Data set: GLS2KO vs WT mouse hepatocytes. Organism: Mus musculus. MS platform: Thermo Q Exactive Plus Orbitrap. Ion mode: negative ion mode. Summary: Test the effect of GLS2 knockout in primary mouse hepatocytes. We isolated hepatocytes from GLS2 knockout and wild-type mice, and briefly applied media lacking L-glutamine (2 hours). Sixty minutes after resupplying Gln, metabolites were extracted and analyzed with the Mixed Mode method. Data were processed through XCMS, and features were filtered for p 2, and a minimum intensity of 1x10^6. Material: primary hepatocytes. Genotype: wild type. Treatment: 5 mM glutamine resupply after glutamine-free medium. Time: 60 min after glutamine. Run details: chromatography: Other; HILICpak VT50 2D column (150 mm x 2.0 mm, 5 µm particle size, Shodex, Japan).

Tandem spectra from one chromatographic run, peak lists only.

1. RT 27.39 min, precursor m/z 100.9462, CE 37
84.9514; 46 / 100.9463; 999

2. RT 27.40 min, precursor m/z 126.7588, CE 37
126.9053; 999

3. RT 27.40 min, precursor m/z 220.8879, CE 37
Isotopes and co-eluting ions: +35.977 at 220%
72.4393; 45 / 78.9592; 54 /
83.7715; 49 / 89.7039; 50 /
90.4213; 46 / 98.9494; 999 /
108.0501; 48 / 150.4843; 49 /
217.5540; 46

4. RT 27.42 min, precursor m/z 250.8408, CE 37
100.9464; 999 / 126.9055; 122 /
250.8411; 146

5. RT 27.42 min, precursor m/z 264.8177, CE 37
64.0746; 87 / 97.4439; 89 /
98.9494; 999 / 125.3457; 97 /
126.9055; 574 / 130.6719; 84 /
140.4071; 86 / 210.5327; 106

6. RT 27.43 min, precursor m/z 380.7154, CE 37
126.9053; 999 / 380.7151; 148

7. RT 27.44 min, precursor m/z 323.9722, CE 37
52.8808; 50 / 126.9054; 999 /
146.5697; 49 / 220.0862; 55 /
251.9512; 114

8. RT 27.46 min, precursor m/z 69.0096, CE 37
58.9810; 424 / 60.8399; 418 /
69.0097; 999

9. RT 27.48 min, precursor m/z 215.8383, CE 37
66.3386; 45 / 72.3496; 74 /
126.9053; 415 / 138.7337; 44 /
142.4424; 39 / 150.8824; 46 /
215.8384; 999

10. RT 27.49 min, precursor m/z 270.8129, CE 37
50.4939; 15 / 63.4780; 13 /
72.4024; 23 / 88.9228; 13 /
124.3458; 16 / 126.9055; 999 /
270.8128; 30

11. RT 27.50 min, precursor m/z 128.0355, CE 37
53.6893; 120 / 54.3422; 114 /
59.9704; 129 / 78.3700; 124 /
128.0357; 999

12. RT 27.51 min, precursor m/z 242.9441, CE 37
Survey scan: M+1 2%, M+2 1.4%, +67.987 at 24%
118.9668; 221 / 126.9058; 35 /
146.9617; 539 / 174.9567; 999

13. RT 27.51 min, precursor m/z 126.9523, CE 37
126.9053; 999 / 127.0515; 8

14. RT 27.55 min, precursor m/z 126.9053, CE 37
126.9053; 999

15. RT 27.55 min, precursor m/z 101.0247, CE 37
84.9514; 999

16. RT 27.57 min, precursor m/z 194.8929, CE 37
126.9054; 999 / 194.8934; 31

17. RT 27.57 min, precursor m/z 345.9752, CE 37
50.0243; 250 / 64.0732; 228 /
100.9464; 999 / 253.2575; 268

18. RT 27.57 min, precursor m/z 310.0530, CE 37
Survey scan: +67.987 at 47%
51.2430; 523 / 65.7890; 631 /
93.3570; 600 / 102.0565; 999 /
163.3398; 578 / 170.0445; 616 /
213.0121; 563 / 289.4037; 674

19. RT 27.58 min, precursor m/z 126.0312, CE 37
91.5319; 787 / 95.0120; 835 /
126.0318; 999

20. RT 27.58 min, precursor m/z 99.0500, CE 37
82.9544; 999

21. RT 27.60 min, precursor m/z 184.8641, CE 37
61.0607; 70 / 97.0614; 62 /
109.0653; 56 / 126.9055; 999 /
184.8643; 360

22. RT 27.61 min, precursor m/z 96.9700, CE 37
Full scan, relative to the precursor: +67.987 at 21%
52.4511; 33 / 72.4214; 81 /
78.9592; 999 / 96.9699; 51

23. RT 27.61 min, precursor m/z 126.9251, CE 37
126.9054; 999 / 127.0499; 7

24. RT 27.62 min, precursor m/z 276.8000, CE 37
126.9053; 999 / 276.8001; 706

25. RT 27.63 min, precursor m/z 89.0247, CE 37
55.2459; 638 / 59.8231; 557 /
72.6471; 636 / 89.0249; 999

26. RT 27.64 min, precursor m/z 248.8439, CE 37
98.9493; 999 / 112.9859; 26 /
126.9053; 121 / 248.8444; 156

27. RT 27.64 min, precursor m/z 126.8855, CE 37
126.9054; 999 / 127.0499; 5

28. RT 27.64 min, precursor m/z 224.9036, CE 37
100.9465; 26 / 126.9055; 999 /
134.9538; 21

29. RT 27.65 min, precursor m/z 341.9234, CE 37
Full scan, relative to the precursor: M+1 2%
50.8294; 18 / 62.6537; 20 /
67.7938; 20 / 69.5748; 19 /
72.1542; 83 / 79.8226; 20 /
126.9054; 999 / 129.4870; 19 /
323.4002; 20

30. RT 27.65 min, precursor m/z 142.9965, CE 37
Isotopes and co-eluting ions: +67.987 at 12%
53.5520; 160 / 72.3854; 391 /
75.0091; 999 / 126.2426; 157

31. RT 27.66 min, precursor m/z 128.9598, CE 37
61.6254; 862 / 96.9046; 999

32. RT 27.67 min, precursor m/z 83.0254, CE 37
51.7989; 60 / 58.8614; 50 /
59.4861; 48 / 71.2918; 161 /
71.2955; 117 / 74.6732; 45 /
83.0253; 999

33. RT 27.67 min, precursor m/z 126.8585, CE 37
126.9051; 999

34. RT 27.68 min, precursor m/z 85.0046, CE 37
52.4180; 154 / 71.1329; 163 /
71.1361; 999 / 85.0045; 989

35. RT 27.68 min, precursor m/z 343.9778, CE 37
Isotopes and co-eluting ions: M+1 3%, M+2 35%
73.0331; 104 / 98.9495; 999 /
102.1169; 81 / 239.0958; 83 /
271.9065; 100

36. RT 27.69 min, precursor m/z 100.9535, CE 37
84.9515; 999

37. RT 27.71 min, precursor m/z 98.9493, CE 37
82.9544; 43 / 98.9493; 999

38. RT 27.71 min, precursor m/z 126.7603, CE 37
126.9054; 999

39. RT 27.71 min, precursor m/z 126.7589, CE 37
126.9053; 999

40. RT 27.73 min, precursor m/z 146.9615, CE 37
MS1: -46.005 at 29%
55.1456; 853 / 57.2932; 851 /
61.6816; 999 / 86.3436; 925 /
93.7917; 884 / 115.7025; 786

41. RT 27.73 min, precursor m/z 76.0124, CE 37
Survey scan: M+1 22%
57.0071; 140 / 76.0123; 999

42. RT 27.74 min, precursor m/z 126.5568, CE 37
126.9054; 999

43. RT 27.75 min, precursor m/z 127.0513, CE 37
126.9053; 999

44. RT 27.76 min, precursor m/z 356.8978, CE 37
71.2223; 228 / 78.2971; 34 /
108.6621; 42 / 126.9053; 999 /
156.4855; 33 / 172.3799; 34 /
187.7151; 47 / 194.7463; 33 /
200.3093; 33 / 302.7832; 38

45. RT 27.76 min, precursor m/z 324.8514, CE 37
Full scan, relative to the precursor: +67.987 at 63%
121.0388; 37 / 126.9053; 999 /
174.9564; 50 / 196.8747; 38 /
256.8643; 180

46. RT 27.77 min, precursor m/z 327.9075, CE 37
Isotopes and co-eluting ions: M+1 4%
126.9052; 999

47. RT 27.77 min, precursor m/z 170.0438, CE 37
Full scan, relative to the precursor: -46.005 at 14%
56.0527; 77 / 68.2628; 87 /
102.0563; 999 / 107.8971; 79

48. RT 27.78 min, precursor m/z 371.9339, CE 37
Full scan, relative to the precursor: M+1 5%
126.9055; 999

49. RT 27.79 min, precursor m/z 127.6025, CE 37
50.2382; 788 / 72.4364; 999 /
74.3097; 818 / 89.0572; 885 /
120.4973; 746

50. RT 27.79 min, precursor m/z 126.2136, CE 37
52.5224; 578 / 63.0297; 591 /
111.2077; 561 / 126.2127; 999

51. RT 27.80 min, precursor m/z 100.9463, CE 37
84.9516; 41 / 100.9464; 999

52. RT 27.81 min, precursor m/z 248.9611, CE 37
98.9493; 999 / 112.9858; 20 /
126.9053; 99

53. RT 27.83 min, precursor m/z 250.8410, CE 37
84.9515; 18 / 100.9464; 999 /
126.9053; 112 / 154.8059; 12 /
154.9046; 14 / 185.1962; 11 /
192.0565; 12 / 205.0943; 14 /
250.8416; 195

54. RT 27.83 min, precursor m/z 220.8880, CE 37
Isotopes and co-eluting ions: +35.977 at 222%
54.8773; 41 / 75.0750; 42 /
77.1366; 44 / 84.3101; 50 /
87.2465; 47 / 89.3258; 54 /
98.9493; 999 / 154.3811; 49 /
208.3105; 55

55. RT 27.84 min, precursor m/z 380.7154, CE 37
126.9054; 999 / 380.7160; 114

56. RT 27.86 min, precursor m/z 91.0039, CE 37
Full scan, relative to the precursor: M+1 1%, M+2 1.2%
50.9915; 537 / 60.9685; 408 /
71.7482; 909 / 71.7516; 999 /
86.3927; 494

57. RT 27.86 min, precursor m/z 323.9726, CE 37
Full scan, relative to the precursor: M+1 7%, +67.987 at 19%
54.4281; 51 / 73.3966; 45 /
73.8332; 46 / 78.2992; 52 /
126.9055; 999 / 172.8163; 52 /
204.0614; 57

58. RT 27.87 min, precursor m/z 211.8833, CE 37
54.4533; 29 / 55.8470; 28 /
68.5416; 34 / 73.0963; 36 /
91.2500; 30 / 96.6932; 29 /
106.4013; 27 / 126.9055; 999 /
159.5175; 25 / 165.2548; 37

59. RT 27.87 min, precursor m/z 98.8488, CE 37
82.9544; 999

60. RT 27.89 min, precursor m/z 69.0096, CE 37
51.2667; 410 / 51.9858; 425 /
69.0096; 999

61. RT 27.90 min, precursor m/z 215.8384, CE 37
103.0286; 43 / 124.8876; 47 /
126.9052; 477 / 215.8382; 999

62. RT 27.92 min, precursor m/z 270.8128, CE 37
62.9795; 10 / 71.0200; 85 /
126.9054; 999 / 169.9958; 12 /
171.0330; 14 / 262.8044; 13

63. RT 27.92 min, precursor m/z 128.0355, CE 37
53.1454; 148 / 128.0356; 999

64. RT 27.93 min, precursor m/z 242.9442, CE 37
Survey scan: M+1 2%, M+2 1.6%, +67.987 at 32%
107.9845; 37 / 118.8783; 38 /
118.9666; 195 / 146.9613; 665 /
174.9565; 999 / 237.9527; 34

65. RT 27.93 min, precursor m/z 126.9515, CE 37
126.9053; 999 / 127.0488; 7

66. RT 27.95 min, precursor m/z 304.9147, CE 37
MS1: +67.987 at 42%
118.9667; 175 / 146.9614; 444 /
174.9565; 999 / 240.0265; 45

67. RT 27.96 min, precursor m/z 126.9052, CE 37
126.9053; 999

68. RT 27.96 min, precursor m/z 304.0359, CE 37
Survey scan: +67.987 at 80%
50.5520; 848 / 63.0356; 887 /
70.2493; 901 / 72.7515; 882 /
86.2173; 962 / 87.3673; 810 /
89.5165; 951 / 164.6777; 928 /
204.0224; 912 / 281.1633; 999

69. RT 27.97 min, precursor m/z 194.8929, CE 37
126.9053; 999 / 194.8934; 33

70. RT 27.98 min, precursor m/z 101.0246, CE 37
84.9514; 999

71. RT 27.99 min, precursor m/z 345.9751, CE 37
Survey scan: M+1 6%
99.0028; 463 / 100.9463; 999 /
210.0911; 384 / 219.2558; 382 /
232.9938; 403

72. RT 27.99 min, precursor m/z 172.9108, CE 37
58.6023; 458 / 60.2169; 462 /
61.6468; 658 / 75.0088; 999 /
84.9961; 467 / 105.1761; 464 /
117.7418; 453

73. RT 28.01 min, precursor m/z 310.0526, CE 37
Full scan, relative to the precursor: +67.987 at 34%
102.0560; 911 / 126.9049; 459 /
170.0438; 999 / 174.0768; 315 /
220.2363; 216

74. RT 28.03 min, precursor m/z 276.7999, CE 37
126.9053; 999 / 276.7999; 999

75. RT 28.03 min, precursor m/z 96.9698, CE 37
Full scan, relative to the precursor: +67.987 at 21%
72.4398; 90 / 78.9592; 999 /
96.9697; 66

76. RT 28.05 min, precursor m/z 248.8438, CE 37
98.9493; 999 / 112.9858; 16 /
126.9053; 119 / 248.8438; 171

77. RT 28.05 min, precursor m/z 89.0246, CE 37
50.5151; 557 / 56.4049; 512 /
58.9906; 539 / 72.3510; 999 /
76.6500; 603 / 87.3508; 511 /
89.0246; 876

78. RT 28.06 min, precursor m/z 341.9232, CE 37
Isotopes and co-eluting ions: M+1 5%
57.2731; 16 / 66.1101; 18 /
68.4416; 19 / 71.9070; 52 /
126.9054; 999 / 127.3899; 18 /
128.3273; 23 / 165.8031; 19 /
185.4801; 18 / 242.6908; 20

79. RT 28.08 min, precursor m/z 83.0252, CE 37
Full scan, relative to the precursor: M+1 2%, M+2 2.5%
61.8463; 81 / 72.1514; 156 /
83.0253; 999

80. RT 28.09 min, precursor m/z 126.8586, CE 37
126.9054; 999

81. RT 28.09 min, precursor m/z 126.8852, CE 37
126.9053; 999 / 127.0498; 5

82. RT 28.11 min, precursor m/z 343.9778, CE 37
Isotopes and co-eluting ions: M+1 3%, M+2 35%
81.0715; 81 / 85.0335; 87 /
85.8724; 80 / 98.9494; 999 /
126.9049; 95 / 146.1280; 84 /
257.2141; 87 / 264.0871; 82 /
341.2390; 91

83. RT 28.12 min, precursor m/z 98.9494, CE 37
82.9544; 44 / 98.9493; 999

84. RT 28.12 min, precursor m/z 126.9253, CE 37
126.9054; 999 / 127.0516; 6

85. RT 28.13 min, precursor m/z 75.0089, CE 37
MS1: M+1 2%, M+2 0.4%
72.9933; 76 / 75.0089; 999

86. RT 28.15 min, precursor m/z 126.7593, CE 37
126.9054; 999

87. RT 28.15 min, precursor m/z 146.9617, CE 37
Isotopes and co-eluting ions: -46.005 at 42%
54.7795; 756 / 55.6824; 815 /
55.8183; 958 / 73.8428; 871 /
81.0547; 795 / 81.9863; 999

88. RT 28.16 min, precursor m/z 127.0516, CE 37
126.9054; 999

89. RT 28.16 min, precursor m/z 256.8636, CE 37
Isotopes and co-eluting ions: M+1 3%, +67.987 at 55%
72.2800; 18 / 103.3550; 19 /
126.9054; 999 / 251.0974; 17 /
253.1245; 19

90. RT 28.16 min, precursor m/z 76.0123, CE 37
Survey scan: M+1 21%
58.6106; 113 / 76.0123; 999

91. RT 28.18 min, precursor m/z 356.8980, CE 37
59.7911; 37 / 126.9055; 999 /
169.7863; 34 / 171.1961; 49 /
185.4860; 37 / 244.7197; 37

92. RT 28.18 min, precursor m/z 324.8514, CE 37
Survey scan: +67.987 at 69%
56.8926; 35 / 126.9054; 999 /
174.9570; 49 / 230.1729; 35 /
256.8633; 200

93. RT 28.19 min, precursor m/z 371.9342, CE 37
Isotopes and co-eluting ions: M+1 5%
126.9054; 999

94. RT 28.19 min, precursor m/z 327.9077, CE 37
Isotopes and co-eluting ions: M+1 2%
72.6273; 12 / 126.9054; 999

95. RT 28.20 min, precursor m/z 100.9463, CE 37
84.9514; 44 / 100.9464; 999

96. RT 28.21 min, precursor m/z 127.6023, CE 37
89.3361; 999

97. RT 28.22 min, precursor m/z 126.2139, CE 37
72.6183; 880 / 78.2366; 540 /
80.1289; 531 / 126.2158; 999

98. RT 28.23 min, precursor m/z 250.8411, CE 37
100.9463; 999 / 126.9055; 105 /
250.8406; 175

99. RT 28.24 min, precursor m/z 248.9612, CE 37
98.9493; 999 / 112.9860; 18 /
126.9054; 108

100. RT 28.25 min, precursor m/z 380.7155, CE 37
126.9054; 999 / 380.7159; 135

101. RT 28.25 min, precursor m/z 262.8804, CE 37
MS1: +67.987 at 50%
53.0783; 107 / 61.8385; 104 /
105.2713; 110 / 126.9057; 999 /
194.8939; 176 / 203.6356; 98 /
250.3467; 138

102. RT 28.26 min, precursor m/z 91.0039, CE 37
58.4318; 753 / 58.9192; 668 /
61.9912; 653 / 69.6723; 658 /
73.1198; 999 / 75.3925; 664 /
84.7418; 800

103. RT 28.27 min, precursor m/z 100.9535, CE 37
84.9514; 999

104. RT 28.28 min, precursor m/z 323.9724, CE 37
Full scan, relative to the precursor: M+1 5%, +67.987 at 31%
63.1192; 31 / 102.0559; 47 /
126.9053; 999 / 165.8901; 40 /
223.7270; 36

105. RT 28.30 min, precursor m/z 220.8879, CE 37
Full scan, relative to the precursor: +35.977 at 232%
63.8812; 39 / 80.5182; 36 /
98.9493; 999 / 113.9528; 44 /
115.7740; 50 / 188.2967; 38 /
198.8087; 40

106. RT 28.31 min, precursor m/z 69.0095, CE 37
60.0007; 944 / 65.5604; 999

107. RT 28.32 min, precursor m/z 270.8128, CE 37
57.0245; 13 / 67.0325; 12 /
71.9957; 14 / 71.9991; 31 /
84.0375; 11 / 126.9054; 999 /
141.9123; 14 / 253.1433; 13 /
270.8131; 25

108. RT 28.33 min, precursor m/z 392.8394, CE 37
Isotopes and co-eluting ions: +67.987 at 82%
53.6607; 61 / 76.1581; 58 /
96.2267; 59 / 122.4888; 60 /
126.9052; 999 / 174.9567; 103 /
247.3472; 60 / 256.8639; 317 /
263.4077; 71 / 270.6223; 76

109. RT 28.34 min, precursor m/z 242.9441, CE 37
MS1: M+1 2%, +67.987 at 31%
62.0214; 29 / 118.9666; 217 /
133.1052; 29 / 144.1706; 37 /
146.9616; 621 / 174.9566; 999

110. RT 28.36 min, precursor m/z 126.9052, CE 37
126.9054; 999

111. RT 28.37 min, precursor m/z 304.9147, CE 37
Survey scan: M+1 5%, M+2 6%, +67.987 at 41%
55.7443; 43 / 95.7714; 48 /
118.9666; 174 / 146.9614; 442 /
174.9565; 999 / 191.4184; 50

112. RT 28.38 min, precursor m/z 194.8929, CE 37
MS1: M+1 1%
72.1184; 13 / 126.9053; 999 /
194.8931; 39

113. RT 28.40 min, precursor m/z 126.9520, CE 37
126.9053; 999 / 127.0484; 6

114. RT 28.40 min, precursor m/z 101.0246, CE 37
84.9514; 999

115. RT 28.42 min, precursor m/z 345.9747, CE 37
51.2241; 599 / 59.5618; 629 /
65.1234; 526 / 72.4310; 999 /
100.9463; 655 / 119.2786; 582 /
148.3230; 614 / 150.1920; 645 /
313.8469; 602

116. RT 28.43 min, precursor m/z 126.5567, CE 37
126.9054; 999 / 127.0486; 8

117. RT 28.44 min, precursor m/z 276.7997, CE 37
126.9053; 999 / 276.8001; 771

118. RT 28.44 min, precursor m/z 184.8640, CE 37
84.1188; 42 / 106.1154; 44 /
126.9053; 999 / 142.0598; 41 /
147.0178; 38 / 174.1156; 53 /
184.8645; 345
